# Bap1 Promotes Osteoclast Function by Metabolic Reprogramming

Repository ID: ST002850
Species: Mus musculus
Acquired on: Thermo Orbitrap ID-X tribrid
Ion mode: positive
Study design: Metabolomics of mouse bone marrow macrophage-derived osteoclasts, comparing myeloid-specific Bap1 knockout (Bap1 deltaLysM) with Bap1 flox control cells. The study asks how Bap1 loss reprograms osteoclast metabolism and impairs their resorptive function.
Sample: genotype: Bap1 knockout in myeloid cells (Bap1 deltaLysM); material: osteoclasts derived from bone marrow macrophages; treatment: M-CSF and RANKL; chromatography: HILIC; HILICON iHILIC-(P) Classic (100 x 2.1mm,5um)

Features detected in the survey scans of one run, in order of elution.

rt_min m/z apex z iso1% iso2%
13.14 212.165 3.4e3 - - -
13.14 208.133 3.2e3 - - -
13.14 250.941 2.8e3 - - -
13.14 640.785 2.6e3 - - -
13.14 187.097 2.4e3 - - -
13.14 355.954 2.1e3 - - -
13.18 111.081 8.6e3 - - -
13.18 171.076 3.4e3 - - -
13.18 313.176 3.3e3 - - -
13.18 229.199 3.0e3 - - -
13.18 164.007 2.9e3 - - -
13.18 101.060 2.5e3 - - -
13.18 726.846 2.5e3 - - -
13.21 189.179 5.0e3 - - -
13.21 150.066 3.5e3 - - -
13.21 256.176 2.5e3 - - -
13.21 175.071 2.1e3 - - -
13.24 87.067 3.5e3 - - -
13.24 161.107 2.9e3 - - -
13.24 107.049 2.8e3 - - -
13.24 169.076 2.7e3 - - -
13.24 99.067 2.5e3 - - -
13.27 137.046 3.5e3 - - -
13.27 119.086 3.4e3 - - -
13.27 618.790 3.1e3 - - -
13.27 89.035 2.2e3 - - -
13.31 132.077 1.4e4 - - -
13.31 141.113 1.3e4 - - -
13.31 261.949 3.1e3 - - -
13.31 133.063 2.9e3 - - -
13.34 136.062 5.6e4 - - -
13.34 432.238 4.6e3 - - -
13.34 195.138 4.4e3 - - -
13.34 500.830 4.3e3 - - -
13.34 125.096 3.7e3 - - -
13.34 106.086 3.6e3 - - -
13.34 113.035 3.4e3 - - -
13.34 224.164 3.2e3 - - -
13.34 254.175 3.1e3 - - -
13.34 144.986 3.1e3 - - -
13.34 260.915 2.9e3 - - -
13.34 332.186 2.7e3 - - -
13.34 143.118 2.4e3 - - -
13.34 424.868 2.3e3 - - -
13.34 161.071 2.3e3 - - -
13.37 233.915 2.5e4 - - -
13.37 111.080 8.5e3 - - -
13.37 206.154 7.0e3 - - -
13.37 182.154 5.2e3 - - -
13.37 72.044 3.6e3 - - -
13.37 410.041 3.5e3 - - -
13.37 137.107 3.1e3 - - -
13.40 183.113 3.5e3 - - -
13.40 296.926 3.1e3 - - -
13.40 498.834 2.6e3 - - -
13.43 177.096 7.4e3 - - -
13.43 482.862 4.5e3 - - -
13.47 134.118 3.2e3 - - -
13.47 122.100 2.4e3 - - -
13.50 188.176 3.9e4 - - -
13.50 188.070 5.6e3 - - -
13.50 299.959 3.3e3 - - -
13.50 660.791 3.0e3 - - -
13.50 680.765 2.8e3 - - -
13.50 124.051 2.5e3 - - -
13.50 99.080 2.4e3 - - -
13.53 171.113 6.0e4 - - -
13.53 235.913 2.2e4 - - -
13.53 111.080 6.8e3 - - -
13.53 97.065 6.7e3 - - -
13.53 164.082 3.8e3 - - -
13.53 172.133 3.2e3 - - -
13.53 170.092 3.2e3 - - -
13.53 151.112 2.9e3 - - -
13.53 123.117 2.8e3 - - -
13.53 182.118 2.8e3 - - -
13.56 132.077 1.2e4 - - -
13.56 101.060 3.7e3 - - -
13.56 139.112 3.7e3 - - -
13.56 115.070 2.9e3 - - -
13.56 147.092 2.8e3 - - -
13.56 177.127 2.5e3 - - -
13.56 174.113 2.1e3 - - -
13.60 114.103 4.9e3 - - -
13.60 163.087 3.7e3 - - -
13.60 147.055 3.4e3 - - -
13.60 103.087 3.3e3 - - -
13.60 87.044 3.1e3 - - -
13.60 121.040 3.0e3 - - -
13.60 145.076 2.5e3 - - -
13.60 125.090 2.3e3 - - -
13.60 440.850 2.2e3 - - -
13.63 228.196 1.5e4 - - -
13.63 202.924 8.4e3 - - -
13.63 302.884 4.8e3 - - -
13.63 138.103 3.1e3 - - -
13.66 198.953 8.0e4 - - -
13.66 114.066 6.2e4 - - -
13.66 163.133 5.8e3 - - -
13.66 204.138 4.8e3 - - -
13.66 277.199 4.2e3 - - -
13.66 193.108 4.1e3 - - -
13.66 269.247 3.6e3 - - -
13.66 134.097 3.4e3 - - -
13.66 291.272 3.3e3 - - -
13.66 132.056 3.2e3 - - -
13.66 226.144 3.0e3 - - -
13.66 182.092 2.9e3 - - -
13.66 150.055 2.3e3 - - -
13.69 176.093 6.4e4 - - -
13.69 115.087 6.3e4 - - -
13.69 171.149 1.1e4 - - -
13.69 168.066 4.3e3 - - -
13.69 237.148 3.7e3 - - -
13.69 382.903 3.6e3 - - -
13.69 171.121 3.5e3 - - -
13.69 202.968 3.3e3 - - -
13.69 199.152 3.3e3 - - -
13.69 106.053 3.2e3 - - -
13.69 175.098 3.1e3 - - -
13.69 252.144 2.8e3 - - -
13.69 165.091 2.1e3 - - -
13.72 114.066 7.2e4 - - -
13.72 103.956 8.3e3 - - -
13.72 442.869 3.8e3 - - -
13.72 658.783 3.1e3 - - -
13.72 159.076 2.4e3 - - -
13.72 99.068 2.2e3 - - -
13.76 144.981 1.3e4 - - -
13.76 164.007 3.5e3 - - -
13.76 618.791 2.9e3 - - -
13.76 220.118 2.4e3 - - -
13.76 658.826 2.3e3 - - -
13.76 380.874 2.3e3 - - -
13.79 202.925 1.0e4 - - -
13.79 85.040 3.4e3 - - -
13.79 140.093 3.2e3 - - -
13.79 158.118 2.8e3 - - -
13.85 161.082 4.6e3 - - -
13.85 726.845 3.7e3 - - -
13.85 139.123 3.3e3 - - -
13.85 124.051 2.9e3 - - -
13.85 133.105 2.8e3 - - -
13.85 244.154 2.5e3 - - -
13.85 167.118 2.1e3 - - -
13.89 198.953 1.3e5 - - -
13.89 92.037 6.8e4 - - -
13.89 136.062 6.5e4 - - -
13.89 102.128 6.3e4 - - -
13.89 259.966 5.9e4 - - -
13.89 74.096 5.6e4 - - -
13.89 81.045 2.5e4 - - -
13.89 594.845 2.2e4 - - -
13.89 173.478 2.1e4 - - -
13.89 194.085 1.5e4 - - -
13.89 176.975 1.4e4 - - -
13.89 308.091 1.4e4 - - -
13.89 280.993 1.2e4 - - -
13.89 151.097 1.2e4 - - -
13.89 257.948 1.2e4 - - -
13.89 596.808 1.2e4 - - -
13.89 574.839 1.1e4 - - -
13.89 414.887 1.1e4 - - -
13.89 283.175 1.1e4 - - -
13.89 596.821 1.0e4 - - -
13.89 281.948 1.0e4 - - -
13.89 97.065 1.0e4 - - -
13.89 181.097 9.7e3 - - -
13.89 344.227 9.5e3 - - -
13.89 139.075 8.9e3 - - -
13.89 618.803 8.8e3 - - -
13.89 460.837 8.3e3 - - -
13.89 394.891 8.1e3 - - -
13.89 331.954 7.8e3 - - -
13.89 141.091 7.6e3 - - -
13.89 415.211 7.5e3 - - -
13.89 538.827 7.3e3 - - -
13.89 120.024 7.1e3 - - -
13.89 411.918 7.0e3 - - -
13.89 460.849 7.0e3 - - -
13.89 184.133 6.9e3 - - -
13.89 254.175 6.6e3 - - -
13.89 594.832 6.5e3 - - -
13.89 116.090 6.1e3 - - -
13.89 415.901 5.8e3 - - -
13.89 108.081 5.8e3 - - -
13.89 275.988 5.5e3 - - -
13.89 278.211 5.5e3 - - -
13.89 212.128 5.3e3 - - -
13.89 167.093 5.3e3 - - -
13.89 124.041 5.2e3 - - -
13.89 101.060 4.9e3 - - -
13.89 482.862 4.8e3 - - -
13.89 101.107 4.3e3 - - -
13.95 748.827 5.2e3 - - -
13.95 162.066 3.2e3 - - -
13.95 257.933 2.6e3 - - -
13.99 193.998 4.0e4 - - -
13.99 770.809 4.9e3 - - -
13.99 299.004 4.3e3 - - -
